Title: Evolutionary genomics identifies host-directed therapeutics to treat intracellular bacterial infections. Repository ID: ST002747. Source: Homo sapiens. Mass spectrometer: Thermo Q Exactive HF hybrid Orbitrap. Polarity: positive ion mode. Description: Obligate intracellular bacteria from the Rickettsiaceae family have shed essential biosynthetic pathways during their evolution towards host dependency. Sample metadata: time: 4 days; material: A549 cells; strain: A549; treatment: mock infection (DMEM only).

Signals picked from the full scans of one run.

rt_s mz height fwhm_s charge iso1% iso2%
688 953.8919 1.1e6 5 - - -
689 793.7646 2.5e6 6 1 54 19
689 816.7500 1.4e6 6 1 37 -
689 880.8693 5.0e6 6 1 65 19
689 893.8750 1.5e6 6 - - -
689 883.7525 9.3e5 8 1 69 -
689 549.4876 9.2e5 13 1 52 -
690 1067.9772 2.6e6 13 - - -
690 909.8953 1.1e6 6 - - -
690 857.7355 9.1e5 6 - - -
691 565.5513 4.1e6 8 1 43 -
691 591.5712 3.6e6 7 - - -
691 987.8354 3.2e6 10 - - -
691 1078.9734 2.0e6 11 1 74 -
691 1013.8510 1.9e6 9 1 56 -
691 1093.9933 1.7e6 10 - - -
691 878.8540 1.3e6 5 1 62 -
691 962.8572 1.0e6 6 - - -
691 748.6967 8.8e5 4 - - -
692 959.9212 2.4e6 9 1 50 -
692 592.5748 1.4e6 7 - - -
692 923.8028 1.2e6 8 1 50 -
692 970.8784 1.0e7 11 1 73 -
692 973.9381 2.8e6 11 - - -
692 1092.9894 2.4e6 11 - - -
692 535.5088 1.3e6 8 - - -
692 949.8199 1.3e6 7 1 67 27
692 952.8705 9.8e5 7 - - -
693 1104.9899 9.2e5 11 - - -
693 1039.8658 9.1e5 8 - - -
694 1035.9135 8.9e6 14 - - -
694 958.9179 3.0e6 8 - - -
694 774.7127 2.2e6 6 - - -
694 953.8732 9.2e5 7 - - -
694 1119.0052 9.2e5 13 1 84 41
695 972.9333 4.2e6 11 - - -
695 893.7930 3.6e6 11 1 69 23
695 984.9336 1.7e6 3 1 89 -
695 775.7162 1.1e6 6 - - -
696 998.9504 3.3e6 6 1 70 18
696 919.8080 3.3e6 5 1 83 35
696 943.8083 1.1e6 17 - - -
696 1016.9010 9.7e5 14 - - -
696 824.8071 1.5e6 8 1 49 -
696 969.8238 1.1e6 5 1 66 -
697 964.8712 7.5e6 8 1 75 -
697 990.8851 2.9e6 10 1 96 -
697 945.8213 1.1e6 7 1 53 -
697 897.8275 8.4e5 8 1 68 -
697 850.8231 5.5e6 9 1 66 19
697 996.8930 5.2e6 11 - - -
697 1024.9673 1.1e6 9 1 66 -
697 615.5711 9.7e5 8 1 41 -
697 1017.9042 8.7e5 12 - - -
698 800.7281 1.7e6 4 1 67 26
699 876.8392 6.1e6 8 1 56 -
699 997.8968 3.6e6 11 - - -
699 937.8198 1.0e7 9 - - -
699 988.9232 4.9e6 9 1 57 -
699 979.8089 1.7e6 8 - - -
699 1005.9542 1.2e6 7 - - -
699 1086.9422 3.2e6 7 1 69 -
700 1022.9069 2.4e6 9 1 67 -
700 233.2190 1.9e6 6 2 23 -
700 239.9738 1.5e6 6 - - -
700 233.4699 1.3e6 6 - - -
700 826.7442 9.3e5 7 - - -
700 980.8124 1.2e6 7 1 36 -
701 990.9397 7.2e6 7 1 74 28
701 938.8187 5.7e6 7 - - -
701 239.7153 2.7e6 8 2 24 -
701 233.2116 2.2e6 7 - - -
701 239.7231 2.0e6 6 2 25 -
701 239.9661 1.8e6 8 - - -
701 233.4623 1.4e6 8 - - -
701 953.7948 1.2e6 7 - - -
701 976.9267 7.0e6 6 1 69 21
701 911.8038 3.6e6 6 - - -
701 902.8564 3.1e6 11 1 69 -
701 301.7935 2.6e6 8 - - -
701 880.8323 2.3e6 6 1 57 17
701 959.7679 1.3e6 4 - - -
701 246.2191 1.1e6 9 2 36 -
701 633.5817 1.1e6 6 1 48 -
701 659.5977 1.0e6 6 - - -
702 605.5507 1.2e6 6 1 55 -
702 301.7869 1.5e6 3 - - -
703 939.8210 1.5e6 6 1 25 -
703 1068.9894 8.5e6 11 1 85 -
703 965.8367 2.4e6 7 - - -
703 912.8027 1.5e6 7 - - -
703 246.4700 8.6e5 9 - - -
703 1054.9742 7.9e6 10 1 76 -
703 966.8854 5.4e6 20 1 81 -
703 1048.9241 9.9e5 15 - - -
704 989.8510 6.5e6 10 1 69 21
704 537.5365 1.3e6 11 - - -
704 565.5676 1.0e6 10 1 44 -
705 1080.9894 2.8e6 11 1 76 -
705 1016.8670 1.5e6 7 1 32 -
